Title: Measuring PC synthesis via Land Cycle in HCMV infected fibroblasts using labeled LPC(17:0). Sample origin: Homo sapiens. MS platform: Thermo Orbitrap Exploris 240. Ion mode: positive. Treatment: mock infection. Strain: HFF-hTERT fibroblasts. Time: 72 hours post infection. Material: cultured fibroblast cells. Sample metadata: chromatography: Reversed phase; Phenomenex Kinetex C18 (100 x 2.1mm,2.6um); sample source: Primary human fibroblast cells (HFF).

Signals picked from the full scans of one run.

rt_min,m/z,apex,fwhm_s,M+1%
1.48,488.6552,9.2e4,15,-
1.48,981.3392,9.1e4,9,-
1.48,256.8207,8.4e4,16,-
1.48,689.5495,8.2e4,11,-
1.48,869.4158,7.9e4,7,-
1.48,923.3803,7.7e4,10,-
1.48,954.3935,7.7e4,7,-
1.48,896.3614,7.3e4,12,-
1.48,1360.1049,6.4e4,9,-
1.48,803.5431,6.3e4,10,-
1.48,1339.0771,5.9e4,12,-
1.48,542.6931,5.8e4,12,-
1.48,637.5823,5.7e4,12,-
1.48,1303.1092,5.7e4,7,-
1.48,434.6907,5.7e4,12,-
1.48,838.4761,5.5e4,13,-
1.48,1008.3581,5.4e4,12,-
1.50,778.4475,1.5e5,12,-
1.50,1306.0674,1.3e5,9,-
1.50,664.5278,1.1e5,11,-
1.50,781.4802,1.1e5,7,-
1.50,806.5024,9.8e4,10,-
1.50,797.5528,7.9e4,10,-
1.50,577.6266,7.4e4,12,-
1.50,602.6487,7.3e4,9,-
1.50,1014.2758,6.8e4,7,-
1.50,718.5656,6.8e4,12,-
1.50,492.6493,6.8e4,22,-
1.50,662.5305,6.5e4,10,-
1.50,950.3995,6.4e4,8,-
1.50,768.5369,6.3e4,11,-
1.50,1327.1696,6.0e4,7,-
1.50,1332.1247,5.7e4,8,-
1.50,1302.1473,5.6e4,7,-
1.50,1039.2980,5.6e4,9,-
1.51,807.4635,2.3e5,12,-
1.51,457.7155,1.0e5,19,-
1.51,1041.2949,9.6e4,9,-
1.51,660.6072,9.3e4,11,-
1.51,515.6741,8.9e4,12,-
